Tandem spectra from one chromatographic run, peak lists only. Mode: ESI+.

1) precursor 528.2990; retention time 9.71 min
          mz    Rel. Int.
-------------------------
      89.058          273
      89.065          933
     102.071          157
     111.081          127
     124.083          299
     133.078          304
     133.087          539
     136.989          132
     146.093          127
     177.112          162
     189.039          147
     200.177          181
     223.128          172
     309.189          152
     315.319          186
     365.153          225
     371.189          177
     396.224          402
     424.212          147
     496.804          274
     506.298         1000
     506.798          407

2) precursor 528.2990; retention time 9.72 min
          mz    Rel. Int.
-------------------------
      83.090          117
      89.055          136
      89.062          333
     102.064          306
     133.081          395
     133.088         1000
     146.093           98
     155.098          113
     164.044          128
     177.109           98
     177.119          359
     341.692          102
     351.207          166
     428.846          136
     482.251          302
     497.307          102
     498.307          113
     499.310          238
     506.281          169
     506.294          235
     506.491          144
     506.782          132

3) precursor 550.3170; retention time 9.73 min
          mz    Rel. Int.
-------------------------
      87.044          239
      89.062          874
     102.072          239
     131.072          157
     133.089         1000
     155.097          365
     177.113          648
     199.122          151
     221.130          208
     296.171          233
     375.099          346
     393.168          208
     402.190          176
     422.126          157
     465.259          151
     469.925          170
     505.114          151
     506.291          164
     506.814          283
     510.346          239
     520.322          365
     528.299          182

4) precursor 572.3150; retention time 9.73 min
          mz    Rel. Int.
-------------------------
      80.058          161
      89.057          395
      89.064          313
     111.070          249
     117.094          195
     133.086          883
     154.094          127
     177.113          629
     179.135          132
     233.078          127
     267.184          200
     273.253          190
     301.176          190
     396.718          141
     501.311          161
     513.298          151
     528.311          322
     542.829          449
     550.316         1000
     550.807          185
     550.825          781
     561.257          273

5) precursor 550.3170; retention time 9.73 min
          mz    Rel. Int.
-------------------------
      89.057          176
      89.064          571
      90.062          111
     102.066          137
     124.081          183
     131.073           95
     133.085          584
     134.094          115
     177.118          168
     184.075           92
     232.135          179
     254.138          134
     261.183           92
     357.006          103
     377.229          115
     399.181          156
     474.185          107
     492.352           99
     510.237          118
     528.291          115
     528.306          164
     550.321         1000

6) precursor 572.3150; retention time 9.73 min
          mz    Rel. Int.
-------------------------
      89.059          361
     102.068          187
     124.079          445
     133.084          580
     133.093         1000
     155.097          391
     177.113          497
     177.122          430
     189.065          223
     243.147          187
     277.099          229
     283.265          211
     321.115          199
     323.107          193
     353.213          361
     368.080          163
     439.855          199
     440.744          163
     454.263          211
     465.283          199
     501.301          241
     550.314          536

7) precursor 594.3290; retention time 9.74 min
          mz    Rel. Int.
-------------------------
      89.058          204
      89.065          210
     101.025          138
     124.081          200
     131.080          141
     133.087          577
     155.097          163
     177.114          189
     177.122          170
     221.131          104
     249.226          111
     282.193           86
     442.046           92
     504.263          114
     550.315          184
     553.392          101
     564.350          200
     564.384           89
     564.845          237
     565.340          209
     572.327         1000
     572.824          200

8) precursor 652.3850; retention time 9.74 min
          mz    Rel. Int.
-------------------------
     590.043         1000

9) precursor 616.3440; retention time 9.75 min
          mz    Rel. Int.
-------------------------
      89.063           75
      90.069           41
      95.057           60
     124.081           65
     131.068           37
     133.075           35
     133.084          197
     173.049           35
     177.112          153
     199.121           39
     263.160           62
     321.267           67
     348.085           37
     353.083           68
     485.187           50
     575.500           57
     586.373           35
     586.866           77
     587.365          139
     594.344          283
     595.350           64
     616.348         1000

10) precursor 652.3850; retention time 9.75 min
          mz    Rel. Int.
-------------------------
     652.399         1000

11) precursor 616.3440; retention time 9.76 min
          mz    Rel. Int.
-------------------------
      89.060          331
     102.066          228
     111.070          236
     117.095          307
     133.084          661
     133.093          386
     199.132          236
     221.139          449
     222.153          220
     307.114          283
     326.308          323
     404.095          299
     456.749          228
     461.962          228
     470.722          220
     503.476          354
     518.117          346
     575.766          323
     586.380          370
     594.343         1000
     594.832          370
     594.849          236

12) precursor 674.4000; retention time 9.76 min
          mz    Rel. Int.
-------------------------
     133.085          803
     177.116         1000

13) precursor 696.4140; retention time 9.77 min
          mz    Rel. Int.
-------------------------
     131.078         1000

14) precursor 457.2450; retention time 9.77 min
          mz    Rel. Int.
-------------------------
      82.980          730
     112.119          571
     200.111          730
     211.066          349
     231.063          762
     267.179          397
     287.167          413
     301.101          651
     319.258          397
     320.203          334
     335.173          349
     339.196          524
     379.058          397
     389.796          524
     399.186          778
     399.293          334
     401.187          381
     411.874          445
     416.217         1000
     419.221          381
     419.876          556
     420.283          334

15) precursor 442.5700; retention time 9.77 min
          mz    Rel. Int.
-------------------------
     128.109          298
     137.128          298
     187.153          463
     225.070          328
     242.291          313
     246.173          358
     250.194          328
     258.732         1000
     277.084          343
     282.865          492
     285.144          686
     297.103          313
     310.285          373
     315.129          388
     333.203          433
     344.182          328
     357.194          388
     369.146          492
     398.289          313
     401.185          910
     419.831          358
     421.501          955

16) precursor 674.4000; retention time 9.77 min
          mz    Rel. Int.
-------------------------
     102.064          586
     133.087         1000

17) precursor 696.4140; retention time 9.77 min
          mz    Rel. Int.
-------------------------
     155.098         1000

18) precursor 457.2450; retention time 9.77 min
          mz    Rel. Int.
-------------------------
      80.954          417
      93.040          514
     101.084          389
     131.088          333
     163.087          472
     179.021          319
     181.035          389
     201.113          333
     228.026          319
     237.243          597
     275.073          458
     311.125         1000
     324.160          514
     334.852          625
     371.131          444
     398.083          347
     399.173          750
     416.209          417
     417.181          472
     443.010          375
     447.269          333
     457.246          632

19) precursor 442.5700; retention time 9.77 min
          mz    Rel. Int.
-------------------------
      85.039          526
     109.102          710
     116.074          526
     117.095          526
     164.121          579
     171.028          658
     174.998          684
     175.146          526
     220.104          526
     249.130          605
     280.132          579
     303.286          526
     342.270          684
     361.193          579
     385.193          526
     397.057          552
     398.190         1000
     401.237          632
     402.118          632
     402.231          710
     424.203          868
     425.336          816

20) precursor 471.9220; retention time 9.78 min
          mz    Rel. Int.
-------------------------
      80.058          153
     103.074          131
     107.974          207
     128.161          251
     150.104          126
     178.050          180
     178.116          147
     201.174          109
     219.988          115
     273.257          186
     281.187          120
     347.055          147
     349.186          513
     350.682          131
     373.212          126
     380.059          142
     390.202         1000
     391.195          267
     415.162          136
     417.180          186
     431.245          115
     454.388          131

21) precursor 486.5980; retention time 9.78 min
          mz    Rel. Int.
-------------------------
     119.096          187
     124.083          139
     139.115          182
     182.117          100
     217.137          124
     225.097          110
     241.050          129
     269.072          115
     292.086          115
     300.208          115
     334.076          134
     358.165          158
     365.149         1000
     393.173          148
     405.216          139
     406.187          124
     426.366          110
     431.243          143
     445.255          153
     445.287          201
     469.313          110
     481.250          120

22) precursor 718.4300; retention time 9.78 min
          mz    Rel. Int.
-------------------------
      89.056            9
     177.114            8
     426.840           11
     485.272            5
     718.439         1000

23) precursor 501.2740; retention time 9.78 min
          mz    Rel. Int.
-------------------------
     124.989          298
     127.110          369
     133.090          298
     194.997          286
     211.093          262
     250.162          238
     261.139          238
     287.153          238
     300.207          238
     339.133          333
     351.801          393
     358.241          238
     363.219          321
     379.163          381
     388.953          286
     392.236          238
     393.251          405
     394.220          440
     397.136          250
     400.293          559
     437.891         1000
     456.782          524

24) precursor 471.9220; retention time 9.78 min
          mz    Rel. Int.
-------------------------
     147.082          169
     177.115          192
     189.098          223
     216.039          399
     255.144          361
     292.108          161
     316.229          169
     345.216          184
     349.173          224
     356.325          192
     374.229          177
     385.141          161
     390.193         1000
     390.210          314
     391.181          277
     391.202          392
     399.171          169
     414.146          215
     416.796          177
     437.236          215
     443.764          192
     455.305          177

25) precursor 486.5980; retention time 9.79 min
          mz    Rel. Int.
-------------------------
      69.076          361
     133.088          444
     156.980          231
     161.122          241
     221.141          222
     246.161          278
     284.158          259
     302.765          222
     304.668          537
     317.055          213
     363.145          222
     365.135          444
     365.150         1000
     371.166          565
     387.201          426
     393.165          296
     405.131          222
     405.260          472
     428.249          268
     431.353          278
     464.760          306
     469.429          231

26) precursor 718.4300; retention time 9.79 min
          mz    Rel. Int.
-------------------------
     111.078            6
     250.142            7
     266.248            9
     281.702           12
     345.188            9
     394.171           10
     425.164            8
     441.259            6
     457.936           10
     526.740            8
     527.723            7
     545.322            7
     558.840            6
     579.400            7
     594.976            7
     603.316           10
     650.988            8
     664.963            7
     678.038            8
     702.224            8
     705.679            7
     718.440         1000

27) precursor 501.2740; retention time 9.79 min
          mz    Rel. Int.
-------------------------
     103.082          455
     111.087          318
     130.981          364
     166.051          318
     199.092          333
     256.215          333
     265.105          682
     300.144          364
     302.285          394
     304.271          318
     347.159          333
     353.209          333
     385.173          485
     385.957          333
     401.232          651
     410.288          500
     430.995          333
     439.326          333
     444.385          333
     460.272          530
     461.156          712
     486.973         1000

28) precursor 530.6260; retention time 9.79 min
          mz    Rel. Int.
-------------------------
     147.088          647
     162.073          559
     207.062          618
     211.153          706
     316.906          559
     332.183          559
     344.137          589
     366.133          794
     387.061          589
     387.138         1000
     397.827          735
     408.902          559
     417.072          794
     419.315          677
     431.215          677
     448.270          589
     465.137          618
     473.217          559
     486.105          589
     491.060          589
     508.940          883
     520.762          735

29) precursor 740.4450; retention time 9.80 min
          mz    Rel. Int.
-------------------------
     112.084           14
     114.092           15
     239.163           22
     320.203           14
     325.290           15
     333.148           18
     366.439           16
     373.154           15
     393.735           22
     516.295           17
     554.272           15
     571.059           17
     609.753           18
     660.433           24
     669.497           17
     672.843           16
     683.341           29
     699.404           14
     705.209           18
     721.949           17
     736.812           16
     740.451         1000

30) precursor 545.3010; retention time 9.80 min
          mz    Rel. Int.
-------------------------
     105.033          377
     188.107          887
     229.181          415
     264.191          415
     304.123          396
     307.143          472
     325.206          679
     364.402          472
     374.011          396
     387.156          510
     391.228          812
     402.047          415
     403.110          529
     405.058          830
     411.972          396
     423.168         1000
     444.720          566
     444.933          491
     456.269          755
     492.732          585
     501.127          396
     527.269          453

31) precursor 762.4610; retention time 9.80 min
          mz    Rel. Int.
-------------------------
      77.077           18
     103.076           21
     119.005           20
     155.091           25
     347.201           32
     354.152           23
     418.881           18
     424.112           28
     439.199           18
     485.409           18
     516.315           29
     563.518           19
     578.190           23
     606.237           25
     621.412           27
     630.950           62
     670.813           21
     678.371           19
     707.939           22
     721.390           22
     749.080           21
     762.471         1000

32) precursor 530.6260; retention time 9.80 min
          mz    Rel. Int.
-------------------------
     116.935          407
     123.125          492
     196.029          458
     218.898          610
     227.132          407
     248.142          356
     253.936          627
     258.112          797
     331.055          492
     332.082         1000
     371.162          627
     386.149          407
     387.225          559
     388.959          407
     398.212          492
     415.197          373
     445.136          559
     464.026          390
     493.769          475
     503.445          610
     508.282          424
     510.605          492

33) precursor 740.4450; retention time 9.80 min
          mz    Rel. Int.
-------------------------
      89.064           37
     155.100           63
     177.103           36
     221.140           44
     263.023           34
     273.143           44
     341.136           39
     409.307           34
     412.784           34
     480.237           41
     541.287           78
     564.061           36
     567.436           34
     568.223           37
     572.728           49
     609.107           41
     614.005           48
     638.007           48
     643.537           37
     660.468           51
     673.348           46
     740.443         1000

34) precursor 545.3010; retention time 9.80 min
          mz    Rel. Int.
-------------------------
     111.081          177
     131.092          390
     188.110          159
     247.009          212
     248.052          159
     291.207          168
     300.173          248
     305.137          203
     310.993          168
     315.193          248
     331.191          239
     341.110          159
     349.174          177
     398.264          177
     412.330          221
     417.101          239
     427.310          230
     497.204          310
     503.151          390
     504.274          239
     513.387          221
     528.667         1000

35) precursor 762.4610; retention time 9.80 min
          mz    Rel. Int.
-------------------------
     135.087           97
     269.152          117
     313.183          109
     371.153           93
     395.112           97
     448.784           81
     449.963           89
     482.336          113
     545.338           81
     626.806           73
     635.946           97
     681.318           73
     720.835           81
     722.264           77
     744.536          367
     762.456         1000

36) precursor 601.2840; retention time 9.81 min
          mz    Rel. Int.
-------------------------
      89.065          796
     110.034          775
     123.042          653
     134.068          490
     166.091         1000
     199.091          551
     210.095          755
     210.108          551
     211.091          722
     224.126          510
     230.123          469
     311.148          551
     311.187          490
     313.139          510
     369.233          449
     398.223          449
     431.368          592
     466.085          490
     468.185          449
     473.037          571
     499.425          531
     502.251          694

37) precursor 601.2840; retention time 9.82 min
          mz    Rel. Int.
-------------------------
     110.036           60
     123.043          110
     210.088          176
     215.187           63
     273.932           82
     285.749           69
     301.079           98
     309.130          113
     309.159           79
     310.185           63
     315.162          123
     342.081           63
     437.412           91
     458.136           66
     481.123           63
     511.053          116
     516.827           63
     520.288           85
     557.072           66
     560.984           66
     562.257           98
     601.288         1000

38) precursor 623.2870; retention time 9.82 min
          mz    Rel. Int.
-------------------------
     123.941          425
     170.018          468
     191.116          489
     207.109          574
     208.071          829
     239.972         1000
     240.239          468
     256.198          447
     284.891          425
     307.256          489
     319.131          447
     346.233          404
     353.893          404
     374.879          574
     375.101          447
     392.188          447
     415.125          553
     525.393          510
     555.891          766
     571.399          617
     605.414          404
     613.659          936

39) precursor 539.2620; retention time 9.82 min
          mz    Rel. Int.
-------------------------
      89.056          606
     105.075          606
     165.087          909
     168.115          788
     174.117          606
     177.107          788
     177.115          788
     180.061          606
     197.192          727
     239.156          667
     240.155          606
     256.208         1000
     259.167          606
     323.874          606
     327.151          879
     443.193          606
     453.197          939
     456.248          727
     458.987          818
     463.902          636
     465.222          636
     499.098          848

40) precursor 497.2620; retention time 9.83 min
          mz    Rel. Int.
-------------------------
     107.051          317
     123.122          333
     132.984          381
     133.103          365
     159.143          524
     207.099          571
     210.090          540
     235.129          428
     247.110          317
     305.239          317
     320.344          397
     330.319          619
     348.742          603
     373.109          603
     399.184          476
     435.223          381
     450.786         1000
     452.237          333
     455.894          857
     456.275          333
     460.298          349
     482.272          365

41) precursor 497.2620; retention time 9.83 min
          mz    Rel. Int.
-------------------------
      58.075          510
     140.061          553
     144.077          596
     217.082          468
     236.147          532
     260.934          702
     263.207          489
     268.994          426
     285.134          426
     309.120          447
     327.304          766
     329.138          426
     330.109          617
     343.233          723
     361.251         1000
     364.305          426
     371.165          489
     378.311          787
     405.274          638
     441.851          426
     457.304          447
     461.324          617

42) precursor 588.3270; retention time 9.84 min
          mz    Rel. Int.
-------------------------
     207.894          571
     306.978          571
     320.230          500
     374.829          500
     381.993         1000
     401.224          476
     427.055          643
     501.231          429
     531.344          714
     569.285          500

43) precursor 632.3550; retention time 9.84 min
          mz    Rel. Int.
-------------------------
     173.108          419
     200.937          355
     265.112          419
     271.151          403
     277.217          403
     305.043          436
     307.938          403
     319.231         1000
     331.202          387
     353.137          355
     375.193          387
     385.228          387
     403.800          419
     450.126          678
     486.925          484
     491.320          387
     491.343          678
     492.284          403
     506.196          436
     588.142          791
     589.312         1000
     598.364          548

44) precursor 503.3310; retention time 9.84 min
          mz    Rel. Int.
-------------------------
      89.064          588
     117.098          762
     168.051          318
     170.024          286
     189.103          286
     199.098          318
     210.085          318
     243.135          318
     249.984          365
     255.232          333
     291.175          397
     308.175         1000
     317.219          302
     344.937          524
     361.964          349
     381.119          842
     414.075          381
     428.072          524
     449.389          318
     465.014          381
     488.282          318
     499.298          476

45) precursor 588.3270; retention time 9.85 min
          mz    Rel. Int.
-------------------------
     124.074           67
     194.058           74
     247.124           71
     258.166           67
     260.155           61
     311.220           88
     319.216           91
     345.111          128
     347.336          101
     351.079          172
     358.151          101
     389.238           88
     447.231           67
     466.786           74
     479.778           67
     492.363           78
     528.406           64
     530.092           67
     543.247           67
     564.001          132
     571.209           67
     588.334         1000

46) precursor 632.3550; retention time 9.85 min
          mz    Rel. Int.
-------------------------
     174.027          101
     210.110          111
     228.012           83
     317.151           83
     377.068           83
     385.192           83
     439.163           83
     442.978          115
     449.262           83
     473.323          129
     495.859          161
     508.093          124
     548.423          129
     550.255          239
     589.307          106
     589.366           87
     590.288          138
     590.324           97
     594.725          111
     595.193          101
     614.421           92
     632.353         1000

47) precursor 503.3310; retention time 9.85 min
          mz    Rel. Int.
-------------------------
      91.054          474
      99.991          644
     137.127          356
     151.042          474
     155.107          407
     160.095          390
     185.018          508
     256.952          762
     263.078          525
     287.166          491
     288.188          407
     303.019          407
     305.233          457
     311.272          390
     318.085         1000
     333.163          525
     360.982          441
     375.044          424
     387.111          407
     410.196          407
     458.233          407
     462.363          424

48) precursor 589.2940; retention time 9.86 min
          mz    Rel. Int.
-------------------------
     142.058          571
     246.015          571
     259.904          514
     270.913          600
     294.072          600
     303.104          571
     347.158          514
     354.883          743
     369.850          571
     411.253          714
     419.253          571
     421.203          743
     443.319          857
     452.285          629
     458.317          743
     458.917          514
     469.262          714
     485.249         1000
     502.050          571
     567.343          571
     572.384         1000
     572.432          743

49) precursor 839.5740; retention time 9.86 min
          mz    Rel. Int.
-------------------------
     221.140           55
     319.214           43
     326.341           48
     337.245           43
     407.330           79
     469.149           67
     475.272           65
     543.287           46
     568.104           46
     585.142           50
     607.095          113
     613.221           46
     626.379           48
     627.172           58
     666.431           70
     757.754           65
     758.879           43
     758.914           53
     759.029           48
     839.570         1000

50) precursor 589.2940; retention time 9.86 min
          mz    Rel. Int.
-------------------------
     123.945          317
     124.082          350
     138.091          367
     140.060          417
     176.139          333
     229.134          400
     256.266         1000
     335.109          317
     341.949          350
     354.964          317
     366.066          317
     375.344          533
     383.217          400
     399.231          433
     413.264          367
     431.271          583
     434.758          433
     465.179          333
     481.283          716
     503.007          483
     508.970          483
     569.879          417

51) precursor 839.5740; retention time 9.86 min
          mz    Rel. Int.
-------------------------
     367.234          111
     373.193           53
     509.182           61
     525.277           58
     545.303           82
     622.296           88
     651.793          117
     691.308           58
     719.009           61
     772.950          122
     794.319           61
     812.091           67
     839.571         1000

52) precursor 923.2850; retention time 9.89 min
          mz    Rel. Int.
-------------------------
     117.070           34
     189.056           27
     207.062           34
     283.859           21
     355.090           31
     396.102           24
     424.303           35
     589.028           25
     607.661           29
     647.531           31
     669.706           20
     674.854           35
     708.952           22
     765.143           22
     813.122           21
     830.274           27
     855.102           56
     865.002           21
     892.892           26
     901.890           23
     906.867           25
     923.273         1000

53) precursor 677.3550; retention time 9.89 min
          mz    Rel. Int.
-------------------------
     111.124          957
     232.173          489
     278.051          383
     285.164          383
     318.967          447
     325.141          957
     341.158          532
     383.174          383
     402.958          426
     413.289         1000
     413.464          511
     437.328          447
     453.227          426
     505.265          426
     517.321          447
     557.567          639
     570.043          511
     586.034          766
     590.216          489
     637.074          553
     659.890          702
     666.393          511

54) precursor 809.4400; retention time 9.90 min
          mz    Rel. Int.
-------------------------
     132.070            6
     351.215            9
     381.229            6
     483.050            6
     511.813           13
     517.466            8
     517.789           16
     564.885            6
     597.352            6
     646.651            6
     657.868            6
     666.986            6
     722.445            7
     728.959           12
     731.106            7
     746.039            6
     768.958            6
     770.033            7
     794.228            6
     809.448         1000

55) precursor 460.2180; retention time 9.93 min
          mz    Rel. Int.
-------------------------
      97.103          480
     105.063          560
     185.073          480
     186.091          540
     214.119          680
     262.186          560
     263.152          560
     267.147          660
     272.159          760
     286.085          440
     298.865          460
     303.147          560
     306.144          460
     331.050          420
     355.198          420
     369.939          460
     372.879          440
     388.327          600
     402.245          500
     406.210          480
     419.217         1000
     419.280          480

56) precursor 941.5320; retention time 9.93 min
          mz    Rel. Int.
-------------------------
     404.157           15
     622.382            7
     625.330            9
     648.915            7
     680.437            5
     724.968            8
     726.940            5
     795.130            7
     840.018            5
     860.889            5
     898.452            6
     924.487            6
     941.524         1000

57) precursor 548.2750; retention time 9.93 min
          mz    Rel. Int.
-------------------------
     200.116          724
     257.161          333
     257.195          379
     264.014          322
     274.831          379
     302.175          276
     307.212          402
     317.164         1000
     331.867          368
     364.937          287
     368.216          287
     375.208          483
     378.851          517
     411.276          264
     443.240          276
     459.035          287
     460.714          495
     466.222          517
     488.212          310
     511.714          287
     513.227          276
     538.452          264

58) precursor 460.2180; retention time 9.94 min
          mz    Rel. Int.
-------------------------
     156.076          600
     199.102         1000
     200.107          580
     221.086          520
     236.135          660
     258.084          460
     259.138          560
     288.271          520
     301.165          840
     324.150          420
     325.162          820
     332.166          420
     369.699          880
     375.209          660
     379.087          480
     388.316          420
     415.424          660
     421.225          520
     425.198          600
     442.301          480
     444.356          440
     460.216          503

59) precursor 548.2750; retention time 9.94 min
          mz    Rel. Int.
-------------------------
      90.069          245
     106.074          245
     184.178          293
     197.102          340
     214.120          274
     237.146          236
     251.117          255
     307.072          245
     317.175          274
     321.179          245
     333.217          264
     419.155          245
     420.193          311
     461.247          311
     496.270         1000
     531.456          453

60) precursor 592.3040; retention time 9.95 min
          mz    Rel. Int.
-------------------------
     131.059          780
     171.113          424
     211.151          492
     220.871          492
     245.126          678
     272.132          526
     277.109          559
     338.140          542
     340.235          542
     354.002         1000
     358.710          509
     370.962          424
     371.170          695
     417.761          610
     425.358          559
     440.390          526
     468.944          627
     479.318          424
     521.080          424
     540.279          474
     576.823          661
     581.617          542

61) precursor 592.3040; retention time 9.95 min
          mz    Rel. Int.
-------------------------
     365.940          397
     375.198          449
     479.237          449
     494.256          577
     510.356          436
     549.326         1000

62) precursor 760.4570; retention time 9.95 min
          mz    Rel. Int.
-------------------------
      89.060          484
      89.067          202
     105.069          400
     105.075          227
     133.083          767
     133.091          751
     134.088          182
     177.110          453
     225.128          688
     235.143          243
     251.141          223
     309.186          182
     373.218          646
     387.146          227
     638.375          198
     639.371          711
     639.417          211
     640.383          348
     699.413          219
     743.446         1000
     744.441          551
     760.456          401

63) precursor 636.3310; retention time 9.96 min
          mz    Rel. Int.
-------------------------
      89.055          332
     145.114          332
     177.027          346
     245.168          346
     261.917          595
     318.165          360
     339.169         1000
     388.135          346
     397.218          470
     439.187          387
     441.747          553
     457.536          456
     471.244          346
     482.703          567
     502.365          995
     528.412          332
     537.263          346
     546.166          567
     583.243          318
     602.137          346
     602.662          360

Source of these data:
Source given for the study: cover crops
Preparation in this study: Root exudates analyzed by UPLC coupled to Xevo G2-XS Q-TOF mass spectrometer in fast DDA mode.
Sample: material: root exudate
Data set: CoverCrop RootExudates LCMS/MS DDA
Keywords: cover crops
Accession: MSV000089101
